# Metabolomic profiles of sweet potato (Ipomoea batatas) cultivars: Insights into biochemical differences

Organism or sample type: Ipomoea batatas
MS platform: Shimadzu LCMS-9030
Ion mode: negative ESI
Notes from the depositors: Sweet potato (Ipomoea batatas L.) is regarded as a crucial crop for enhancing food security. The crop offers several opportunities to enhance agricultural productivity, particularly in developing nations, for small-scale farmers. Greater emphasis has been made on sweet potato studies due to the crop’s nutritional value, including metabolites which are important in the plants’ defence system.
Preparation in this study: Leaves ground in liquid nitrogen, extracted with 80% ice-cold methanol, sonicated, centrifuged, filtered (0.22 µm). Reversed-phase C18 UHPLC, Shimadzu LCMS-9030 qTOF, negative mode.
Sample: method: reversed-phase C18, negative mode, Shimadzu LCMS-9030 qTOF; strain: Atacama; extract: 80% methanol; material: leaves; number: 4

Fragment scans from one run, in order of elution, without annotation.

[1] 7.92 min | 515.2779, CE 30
x = { 179.034,279.234,347.259 };
RelativeIntensity = { 8.0,34.3,100.0 };

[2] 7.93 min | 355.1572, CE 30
x = { 116.928 };
RelativeIntensity = { 100.0 };

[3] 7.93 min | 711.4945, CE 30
x = { 277.218,279.234,280.236,281.237,711.498 };
RelativeIntensity = { 70.8,100.0,71.2,77.9,43.0 };

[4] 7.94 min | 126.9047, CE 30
x = { 126.905 };
RelativeIntensity = { 100.0 };

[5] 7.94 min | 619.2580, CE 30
x = { 518.197,532.211,533.223,534.489,619.261 };
RelativeIntensity = { 100.0,12.4,62.8,5.2,15.2 };

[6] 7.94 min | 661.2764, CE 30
x = { 152.995,171.007,255.233,399.442,433.240,661.281 };
RelativeIntensity = { 50.8,100.0,75.1,12.8,48.5,47.3 };

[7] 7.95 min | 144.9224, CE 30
x = { 100.933 };
RelativeIntensity = { 100.0 };

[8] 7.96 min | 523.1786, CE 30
x = { 154.944,164.905,193.908,194.915 };
RelativeIntensity = { 30.9,100.0,58.6,40.1 };

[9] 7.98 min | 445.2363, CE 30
x = { 277.218 };
RelativeIntensity = { 100.0 };

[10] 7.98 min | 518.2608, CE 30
x = { 281.248,282.253,306.635 };
RelativeIntensity = { 36.4,100.0,4.3 };

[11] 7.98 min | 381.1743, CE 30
x = { 116.929 };
RelativeIntensity = { 100.0 };

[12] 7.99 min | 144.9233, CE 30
x = { 100.934 };
RelativeIntensity = { 100.0 };

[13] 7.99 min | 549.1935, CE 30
x = { 164.904,178.884,178.921,193.908,194.916,249.938,266.938,531.182,549.194 };
RelativeIntensity = { 65.1,66.4,29.4,58.8,72.4,37.0,42.3,36.3,100.0 };

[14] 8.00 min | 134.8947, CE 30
x = { 134.892 };
RelativeIntensity = { 100.0 };

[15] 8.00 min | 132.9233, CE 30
x = { 100.933,101.927 };
RelativeIntensity = { 100.0,62.6 };

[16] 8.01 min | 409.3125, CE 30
x = { 152.997,409.312 };
RelativeIntensity = { 3.0,100.0 };

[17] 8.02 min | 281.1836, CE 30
x = { 191.584 };
RelativeIntensity = { 100.0 };

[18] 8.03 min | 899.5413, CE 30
x = { 239.691,281.249,449.268 };
RelativeIntensity = { 4.0,38.4,100.0 };

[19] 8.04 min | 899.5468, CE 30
x = { 217.525,281.249,449.270,591.546 };
RelativeIntensity = { 4.0,28.8,100.0,1.7 };

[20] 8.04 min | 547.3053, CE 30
x = { 167.011,281.250,347.258,379.286 };
RelativeIntensity = { 11.3,52.1,10.3,100.0 };

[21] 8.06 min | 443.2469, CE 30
x = { 359.154,427.219 };
RelativeIntensity = { 100.0,38.9 };

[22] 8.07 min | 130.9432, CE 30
x = { 100.933 };
RelativeIntensity = { 100.0 };

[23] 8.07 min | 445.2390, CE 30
x = { 277.219,361.155,429.219 };
RelativeIntensity = { 100.0,55.6,33.0 };

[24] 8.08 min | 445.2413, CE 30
x = { 277.218,361.153,429.214 };
RelativeIntensity = { 100.0,45.9,16.3 };

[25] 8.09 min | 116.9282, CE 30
x = { 100.927,101.256 };
RelativeIntensity = { 100.0,43.8 };

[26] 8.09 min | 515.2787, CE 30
x = { 185.023,191.058,279.234,347.260 };
RelativeIntensity = { 3.9,4.1,2.7,100.0 };

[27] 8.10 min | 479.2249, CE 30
x = { 479.358 };
RelativeIntensity = { 100.0 };

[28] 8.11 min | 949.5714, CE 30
x = { 949.569 };
RelativeIntensity = { 100.0 };

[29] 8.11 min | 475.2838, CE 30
x = { 307.265 };
RelativeIntensity = { 100.0 };

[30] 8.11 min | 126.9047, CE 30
x = { 126.904 };
RelativeIntensity = { 100.0 };

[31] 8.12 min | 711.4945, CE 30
x = { 186.000,277.221,279.233,280.236,281.240,711.493 };
RelativeIntensity = { 28.8,94.9,88.5,100.0,68.5,42.8 };

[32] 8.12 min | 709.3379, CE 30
x = { 192.044,193.050,279.233,347.258,349.275,429.238,447.254,517.292,541.318 };
RelativeIntensity = { 3.0,6.7,100.0,2.5,6.4,1.4,6.7,4.1,1.4 };

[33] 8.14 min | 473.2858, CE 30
x = { 473.283 };
RelativeIntensity = { 100.0 };

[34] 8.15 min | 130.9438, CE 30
x = { 100.933 };
RelativeIntensity = { 100.0 };

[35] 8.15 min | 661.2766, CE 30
x = { 152.996,171.005,255.233,433.245 };
RelativeIntensity = { 100.0,63.9,98.2,46.6 };

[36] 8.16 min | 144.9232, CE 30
x = { 100.933 };
RelativeIntensity = { 100.0 };

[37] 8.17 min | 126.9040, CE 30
x = { 126.904 };
RelativeIntensity = { 100.0 };

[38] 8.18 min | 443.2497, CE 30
x = { 140.421,359.156,427.217 };
RelativeIntensity = { 5.7,100.0,47.5 };

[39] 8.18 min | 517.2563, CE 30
x = { 281.250,349.268 };
RelativeIntensity = { 100.0,24.4 };

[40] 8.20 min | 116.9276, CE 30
x = { 100.925,116.930 };
RelativeIntensity = { 100.0,60.8 };

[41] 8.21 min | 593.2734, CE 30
x = { 498.832,517.253 };
RelativeIntensity = { 18.1,100.0 };

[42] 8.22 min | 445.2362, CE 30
x = { 277.216 };
RelativeIntensity = { 100.0 };

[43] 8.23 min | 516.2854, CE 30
x = { 347.261,348.263 };
RelativeIntensity = { 29.6,100.0 };

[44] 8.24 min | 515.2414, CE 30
x = { 173.045,191.055,279.232,347.260 };
RelativeIntensity = { 6.9,4.4,9.2,100.0 };

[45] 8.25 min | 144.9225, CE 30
x = { 100.933 };
RelativeIntensity = { 100.0 };

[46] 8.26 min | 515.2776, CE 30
x = { 279.235,347.259 };
RelativeIntensity = { 5.4,100.0 };

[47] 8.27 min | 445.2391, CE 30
x = { 277.218 };
RelativeIntensity = { 100.0 };

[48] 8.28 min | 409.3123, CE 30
x = { 409.311 };
RelativeIntensity = { 100.0 };

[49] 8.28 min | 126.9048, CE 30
x = { 126.904 };
RelativeIntensity = { 100.0 };

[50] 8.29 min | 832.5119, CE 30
x = { 832.509 };
RelativeIntensity = { 100.0 };

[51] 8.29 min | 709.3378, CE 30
x = { 167.010,185.022,192.043,193.051,279.233,347.260,349.275,429.244,447.256,517.294,541.321,709.337 };
RelativeIntensity = { 2.2,2.0,2.2,5.5,100.0,3.5,10.6,1.8,4.4,7.3,1.5,1.3 };
